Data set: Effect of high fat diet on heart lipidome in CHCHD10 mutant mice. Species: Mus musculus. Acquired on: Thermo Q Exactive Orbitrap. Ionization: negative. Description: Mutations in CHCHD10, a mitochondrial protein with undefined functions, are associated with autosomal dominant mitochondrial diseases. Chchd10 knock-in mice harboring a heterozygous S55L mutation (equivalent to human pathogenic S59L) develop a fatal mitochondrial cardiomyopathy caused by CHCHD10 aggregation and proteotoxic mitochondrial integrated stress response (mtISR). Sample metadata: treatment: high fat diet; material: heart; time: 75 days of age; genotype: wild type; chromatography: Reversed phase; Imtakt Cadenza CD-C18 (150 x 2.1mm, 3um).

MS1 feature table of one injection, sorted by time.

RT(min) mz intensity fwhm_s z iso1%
7.79 480.032 1.2e5 11 3 89
7.79 544.281 1.2e5 11 - -
7.79 605.175 1.2e5 9 1 62
7.79 594.290 1.0e5 8 1 31
7.79 634.882 7.9e4 8 - -
7.79 1571.878 6.6e4 8 1 44
7.79 1498.864 6.6e4 5 - -
7.79 1171.547 6.1e4 6 - -
7.79 639.284 5.1e4 8 - -
7.79 1050.519 5.0e4 6 1 59
7.80 538.268 4.0e5 15 1 25
7.80 632.259 2.6e5 14 - -
7.80 1466.924 1.7e5 5 - -
7.80 1103.568 1.6e5 12 - -
7.80 1067.569 1.4e5 8 - -
7.80 1005.591 1.4e5 7 - -
7.80 667.395 1.1e5 7 - -
7.80 1041.570 1.1e5 9 1 72
7.80 1083.533 9.9e4 7 - -
7.80 672.337 9.6e4 9 - -
7.80 1063.558 9.2e4 5 - -
7.80 1502.878 8.4e4 8 1 77
7.80 1082.529 8.1e4 8 - -
7.80 822.427 7.4e4 9 - -
7.80 480.595 7.3e4 8 - -
7.80 1549.890 6.4e4 5 - -
7.80 662.277 6.4e4 11 - -
7.80 616.243 6.3e4 15 - -
7.80 1554.892 6.2e4 8 - -
7.80 566.270 5.1e4 9 - -
7.82 564.270 5.3e5 12 - -
7.82 684.273 3.1e5 15 1 28
7.82 678.255 2.5e5 13 1 31
7.82 746.243 1.0e5 13 - -
7.82 735.232 6.9e4 9 - -
7.82 636.313 6.1e4 12 - -
7.82 761.209 5.0e4 12 - -
7.84 601.272 1.4e5 14 1 32
7.84 700.247 9.6e4 15 - -
7.84 627.259 9.2e4 14 - -
7.84 752.260 8.5e4 9 - -
7.84 694.226 7.8e4 13 - -
7.84 1070.592 7.3e4 7 - -
7.84 554.243 6.2e4 14 - -
7.84 1130.554 5.9e4 7 - -
7.84 689.225 5.6e4 9 - -
7.84 768.234 5.1e4 11 - -
7.84 675.216 4.8e4 8 - -
7.86 506.325 3.7e5 9 1 32
7.86 421.273 1.6e5 9 1 25
7.86 668.256 1.4e5 15 1 42
7.86 606.256 1.4e5 16 1 37
7.86 634.280 8.4e4 11 - -
7.86 650.266 7.3e4 16 - -
7.86 689.377 4.8e4 15 - -
7.88 701.263 1.1e5 16 1 32
7.88 685.246 8.6e4 16 1 38
7.88 473.307 7.9e4 8 1 41
7.88 736.245 6.9e4 8 - -
7.88 236.106 6.3e4 12 - -
7.88 649.251 6.2e4 5 - -
7.88 221.155 5.6e4 19 - -
7.90 514.167 2.8e5 8 1 35
7.90 367.264 6.2e4 8 - -
7.90 650.950 5.4e4 18 - -
7.90 505.114 4.8e4 8 - -
7.92 457.192 1.2e5 8 1 19
7.92 283.243 9.2e4 10 - -
7.92 412.211 8.9e4 8 1 28
7.92 427.159 8.6e4 8 - -
7.92 395.221 7.5e4 7 1 22
7.92 463.209 6.9e4 8 - -
7.92 411.210 6.5e4 8 - -
7.92 488.075 5.8e4 8 1 21
7.92 582.155 5.3e4 8 1 35
7.92 473.283 5.3e4 8 - -
7.92 518.161 5.3e4 8 - -
7.92 757.399 4.8e4 5 1 53
7.94 475.164 1.1e5 10 1 27
7.94 446.133 6.8e4 10 1 42
7.94 525.179 6.4e4 7 - -
7.94 347.041 5.7e4 166 - -
8.02 494.326 1.5e5 10 1 28
8.02 623.352 5.2e4 12 1 34
8.04 552.369 2.3e5 10 1 31
8.07 649.368 2.2e5 11 1 37
8.21 576.334 1.1e5 15 1 32
8.25 582.379 1.5e5 11 1 31
8.29 554.384 9.9e4 11 1 35
8.35 602.349 3.2e5 10 1 34
8.35 929.361 2.2e5 10 1 58
8.35 575.330 1.3e5 8 - -
8.35 919.332 1.0e5 11 1 70
8.35 403.159 9.1e4 10 1 28
8.35 501.179 5.6e4 10 - -
8.35 468.153 5.1e4 10 1 29
8.37 490.167 2.3e5 11 1 38
8.37 451.164 2.0e5 11 1 24
8.37 433.191 1.4e5 10 1 23
8.37 709.400 1.3e5 7 1 48
8.37 494.162 1.0e5 11 1 28
8.37 558.155 9.6e4 11 1 37
8.37 422.133 8.8e4 8 1 36
8.37 388.212 8.3e4 11 1 22
8.37 752.397 6.9e4 7 1 47
8.37 265.148 6.7e4 18 - -
8.37 417.214 6.6e4 10 1 30
8.37 690.397 6.5e4 7 1 43
8.37 508.214 6.4e4 11 1 33
8.37 464.075 6.4e4 8 1 24
8.37 481.114 6.4e4 10 - -
8.37 387.211 6.3e4 11 - -
8.37 478.114 5.1e4 8 - -
8.37 479.113 5.1e4 7 - -
8.39 519.151 8.1e4 11 1 25
8.39 449.164 5.9e4 11 - -
8.39 294.179 5.7e4 14 - -
8.39 825.110 5.1e4 8 1 55
8.41 473.283 6.9e4 16 1 44
8.43 634.883 5.7e4 16 1 46
8.45 733.653 4.7e4 6 1 36
8.47 549.293 4.8e5 10 1 27
8.47 600.291 4.5e5 10 1 25
8.47 929.639 2.0e5 6 1 48
8.47 562.293 1.7e5 10 1 28
8.47 668.279 1.6e5 10 1 31
8.47 617.282 1.4e5 11 1 30
8.47 594.274 1.3e5 11 1 28
8.47 548.277 1.2e5 10 - -
8.47 662.261 9.6e4 10 1 31
8.47 590.262 8.0e4 10 1 30
8.47 736.266 6.2e4 11 1 32
8.47 565.267 6.2e4 10 1 37
8.47 634.272 4.7e4 11 1 26
8.49 584.275 1.9e5 11 1 21
8.49 951.620 1.6e5 7 1 46
8.49 522.274 1.6e5 10 1 27
8.49 616.264 8.5e4 11 - -
8.49 652.262 6.8e4 11 - -
8.49 605.244 5.3e4 10 - -
8.49 685.270 5.2e4 12 1 39
8.49 436.327 5.1e4 10 - -
8.49 730.249 5.0e4 8 1 32
8.49 684.251 4.9e4 10 - -
8.49 1019.608 4.9e4 7 1 48
8.53 490.331 1.9e5 10 1 29
8.57 329.249 1.4e5 10 1 31
8.57 485.070 7.5e4 14 1 26
8.57 713.132 6.6e4 11 1 41
8.60 776.128 5.8e4 7 1 51
8.64 494.326 1.2e5 11 1 23
8.72 466.332 1.5e5 10 1 30
8.74 339.200 3.9e5 12 1 21
8.74 466.167 2.2e5 10 1 28
8.74 379.159 2.1e5 11 1 20
8.74 481.334 1.4e5 12 1 36
8.74 534.155 1.1e5 11 1 35
8.74 642.397 9.5e4 7 1 46
8.74 363.211 8.3e4 10 - -
8.74 455.114 5.3e4 10 - -
8.76 293.177 2.9e5 14 - -
8.76 297.154 2.2e5 11 1 19
8.76 265.148 1.2e5 10 1 13
8.76 364.212 9.0e4 10 1 20
8.76 236.106 8.5e4 12 1 12
8.76 427.164 7.9e4 11 1 25
8.76 634.883 7.6e4 12 1 46
8.76 473.284 7.2e4 12 1 32
8.76 221.155 6.8e4 12 - -
8.76 499.365 6.7e4 10 1 30
8.76 470.162 6.1e4 10 1 28
8.76 440.075 5.4e4 11 1 31
8.76 439.192 4.9e4 10 1 24
8.78 398.133 1.4e5 10 1 23
8.78 457.114 7.2e4 10 1 23
8.78 650.951 5.8e4 15 1 49
8.78 454.115 4.7e4 10 - -
8.78 310.932 4.7e4 21 - -
8.80 578.349 4.6e5 10 1 34
8.80 551.330 1.9e5 9 1 33
8.80 299.260 1.4e5 10 1 18
8.80 561.359 1.0e5 9 1 36
8.80 515.353 9.0e4 9 1 31
8.80 995.195 6.3e4 7 1 38
8.80 1012.186 5.4e4 7 1 38
8.91 971.508 5.1e5 10 1 53
8.91 797.115 1.5e5 10 1 51
8.91 993.490 1.2e5 10 1 54
8.93 825.110 5.3e5 9 1 49
8.93 541.369 1.0e5 10 1 35
8.93 815.081 8.3e4 9 1 50
8.95 842.100 3.9e5 9 1 48
8.95 577.346 2.4e5 10 - -
8.95 587.375 1.4e5 10 1 37
8.95 579.342 8.7e4 5 1 39
9.01 325.276 5.7e4 10 1 19
9.10 329.249 1.8e5 10 1 25
9.16 596.395 1.1e5 11 1 34
9.22 945.490 2.1e5 10 1 51
9.22 1013.478 5.2e4 9 1 49
9.24 948.511 4.8e4 11 1 26
9.26 630.381 1.2e5 9 1 37
9.28 533.293 4.6e5 10 1 31
9.28 523.264 6.7e4 10 1 24
9.28 618.272 5.6e4 9 1 32
9.28 669.268 5.5e4 10 1 31
9.28 563.283 4.9e4 10 1 34
9.30 550.283 5.2e5 10 1 28
9.30 601.281 1.6e5 10 1 28
9.30 585.265 5.4e4 10 1 28
9.39 897.493 6.0e4 11 1 44
9.49 1013.478 1.4e5 11 1 49
9.49 961.464 7.5e4 9 1 44
9.51 1030.467 8.1e4 12 1 53
9.51 1043.467 5.4e4 12 1 63
9.58 736.522 1.3e5 10 1 53
9.58 508.342 7.4e4 10 1 34
9.70 949.525 1.0e5 11 - -
9.74 677.399 4.8e4 12 1 37
9.78 1030.467 1.5e5 11 1 47
9.78 651.383 8.2e4 11 1 31
9.78 976.420 5.0e4 11 1 61
9.80 1013.478 1.9e5 11 1 54
9.80 961.464 9.3e4 11 1 55
9.80 1043.467 8.8e4 11 1 47
9.80 1081.467 6.9e4 11 1 51
9.80 1007.461 6.2e4 10 1 52
9.80 1075.448 4.9e4 12 1 67
9.83 480.310 7.0e4 5 1 21
9.83 568.363 6.5e4 5 - -
9.83 1065.450 6.0e4 11 1 52
9.87 973.524 1.2e5 20 1 64
9.87 331.265 1.0e5 10 1 27
9.99 971.507 4.8e4 14 1 48
10.01 949.524 1.7e5 13 1 55
10.14 355.159 2.0e5 10 1 16
10.14 630.381 6.3e4 11 1 36
10.16 442.168 8.3e4 11 1 28
10.16 374.133 7.4e4 11 1 25
10.18 510.155 7.9e4 10 1 30
10.20 255.234 1.4e5 12 1 16
10.20 1023.226 5.2e4 10 1 49
10.35 297.154 1.7e5 24 1 17
10.35 473.284 7.1e4 24 1 28
10.35 236.106 6.3e4 29 1 21
10.35 457.129 5.4e4 11 - -
10.35 453.131 4.8e4 10 - -
10.37 311.169 5.0e5 24 1 18
10.37 293.177 2.5e5 27 1 19
10.37 468.183 1.7e5 11 1 31
10.37 231.932 1.5e5 25 - -
10.37 400.148 1.2e5 12 1 27
10.37 536.171 1.0e5 12 1 33
10.37 326.188 9.7e4 24 1 14
10.37 265.149 9.1e4 21 1 14
10.37 459.130 8.6e4 10 1 21
10.37 366.227 8.0e4 11 1 27
10.37 429.180 7.3e4 11 1 23
10.37 365.226 7.1e4 11 - -
10.37 442.091 6.4e4 11 1 18
10.37 221.155 6.2e4 25 - -
10.37 456.130 5.7e4 10 - -
10.37 248.961 5.2e4 59 - -
10.37 458.131 5.0e4 10 - -
10.37 472.177 4.9e4 10 1 35
10.39 281.249 4.5e5 12 1 20
10.39 381.175 2.2e5 11 1 19
10.39 646.429 7.3e4 9 1 44
10.39 634.883 6.9e4 24 - -
10.39 423.328 6.7e4 29 1 36
10.39 662.424 6.5e4 9 1 59
10.39 650.951 5.8e4 26 1 44
10.39 242.944 5.8e4 82 - -
10.43 518.363 5.9e4 11 1 34
10.45 560.335 9.2e4 10 1 28
10.51 926.528 1.7e5 14 - -
10.55 842.558 4.7e4 10 1 52
10.64 971.509 1.8e5 11 1 52
10.64 933.493 8.2e4 11 1 62
10.84 606.381 2.8e5 11 1 30
10.84 579.362 8.2e4 10 1 33
10.84 589.391 5.6e4 10 1 32
10.86 925.524 4.9e5 15 1 51
10.86 632.397 3.0e5 10 1 35
10.86 947.506 1.2e5 15 1 55
10.86 605.378 1.0e5 10 - -
10.86 615.407 7.1e4 10 1 46
11.09 841.505 2.2e5 11 1 57
11.16 911.463 7.5e4 15 2 94
11.18 903.467 6.0e4 13 2 105
11.20 951.540 1.5e5 13 1 49
11.22 605.408 9.5e4 10 1 37
11.24 925.524 2.3e5 13 1 52
11.24 867.521 8.6e4 11 1 56
11.43 817.505 4.0e5 13 1 55
11.43 885.493 5.7e4 11 1 41
11.45 945.490 1.8e5 13 1 52
11.47 1013.478 4.8e4 11 1 58
11.64 443.249 8.4e4 16 1 34
11.91 867.521 1.8e5 12 1 57
11.91 927.540 7.0e4 19 1 55
11.93 793.505 1.7e5 10 1 55
11.93 939.481 5.9e4 12 1 54
11.95 876.482 1.2e5 14 1 65
11.95 944.470 6.2e4 12 1 50
12.01 949.524 8.8e4 15 1 56
12.12 880.516 8.3e4 11 1 56
12.22 905.522 1.2e5 12 1 59
12.28 769.505 3.6e5 11 1 48
12.43 843.521 5.3e4 11 1 46
12.51 852.482 1.8e5 15 1 50
12.51 915.480 8.9e4 12 1 46
12.51 920.470 8.8e4 15 1 50
12.53 937.459 5.4e4 13 1 57
12.61 872.547 2.0e5 25 1 49
12.63 869.536 8.7e4 11 1 54
12.65 249.979 1.6e5 15 - -
12.65 235.927 9.7e4 15 - -
12.65 444.107 5.9e4 10 1 24
12.67 470.199 7.9e4 12 1 35
12.67 538.186 6.5e4 12 1 31
12.67 634.883 6.1e4 14 1 46
12.67 650.951 5.0e4 17 1 50
12.67 461.146 4.9e4 11 - -
12.67 473.284 4.9e4 16 1 34
12.67 368.243 4.8e4 12 - -
12.69 283.265 1.4e5 15 1 20
12.69 856.515 1.1e5 17 - -
12.69 383.190 7.5e4 11 - -
12.69 870.589 5.8e4 12 1 60
12.69 402.164 5.3e4 12 1 25
12.71 949.509 9.9e4 12 1 55
12.73 236.106 6.1e4 18 - -
12.73 618.479 5.2e4 12 1 33
12.75 817.505 2.7e5 11 1 56
12.78 806.536 6.4e4 14 1 63
12.84 1370.783 1.9e5 12 1 77
12.94 806.500 2.8e5 16 1 49
13.02 990.551 1.2e5 12 1 64
13.02 939.553 7.5e4 12 1 58
13.04 819.521 4.2e5 12 1 53
13.04 887.508 5.8e4 10 1 48
13.10 857.521 3.1e5 12 1 45
13.12 925.524 3.1e5 16 1 48
13.12 947.506 7.7e4 16 1 48
13.16 1235.690 5.3e4 12 - -
13.19 1167.704 2.7e5 12 1 64
13.19 916.535 5.2e4 12 1 50
13.19 927.532 4.8e4 20 1 37
13.19 660.428 4.8e4 12 1 38
13.21 848.547 2.7e5 14 1 48
13.23 634.412 9.0e4 11 1 34
13.23 1236.690 5.4e4 15 1 48
13.25 926.482 8.1e4 14 1 13
13.25 907.538 5.8e4 11 1 47
13.27 1219.696 7.4e4 12 1 73
13.29 1151.709 4.4e5 12 1 66
13.29 925.479 1.3e5 15 2 99
13.29 761.547 7.1e4 12 1 38
13.33 784.494 3.5e5 12 1 48
13.33 852.482 5.7e4 12 1 52
13.35 917.482 4.3e5 15 2 98
13.35 793.505 8.1e4 15 1 57
13.37 951.476 7.2e4 12 2 91
13.39 782.537 4.8e4 12 1 58
13.43 856.516 9.6e4 15 - -
13.43 951.539 7.7e4 18 1 63
13.49 890.519 1.1e5 13 1 55
13.51 839.521 6.8e4 13 - -
13.55 733.522 5.1e4 12 1 69
13.58 1177.724 1.3e5 12 1 66
13.58 832.515 7.8e4 17 1 54
13.58 1474.830 6.8e4 15 1 93
13.60 795.520 2.3e5 12 1 64
13.62 652.457 6.3e4 12 1 35
13.64 966.550 2.6e5 12 1 63
13.64 930.488 1.0e5 15 2 105
13.64 904.513 5.3e4 15 1 54
13.64 892.533 5.1e4 15 1 39
13.66 824.545 2.6e5 13 1 44
13.66 915.553 1.7e5 12 1 40
13.66 1034.537 1.0e5 11 1 49
13.66 983.539 7.9e4 12 - -
13.68 888.534 6.9e4 12 1 59
13.68 1000.535 4.9e4 17 1 71
13.72 984.521 6.2e4 22 - -
13.74 901.544 1.5e5 12 1 57
13.74 837.490 1.0e5 13 1 38
13.74 1017.495 8.2e4 13 1 64
13.76 949.508 2.4e5 12 1 59
13.76 966.497 1.1e5 13 1 55
13.76 854.481 5.6e4 12 1 34
13.76 821.536 4.9e4 27 - -
13.78 834.510 4.7e5 12 1 58
13.78 924.578 1.6e5 12 1 55
13.78 745.504 7.1e4 12 1 37
13.78 1034.483 4.9e4 11 1 55
13.80 902.498 6.6e4 11 1 64
13.82 722.499 5.7e4 13 1 49
13.84 719.536 4.5e5 12 1 43
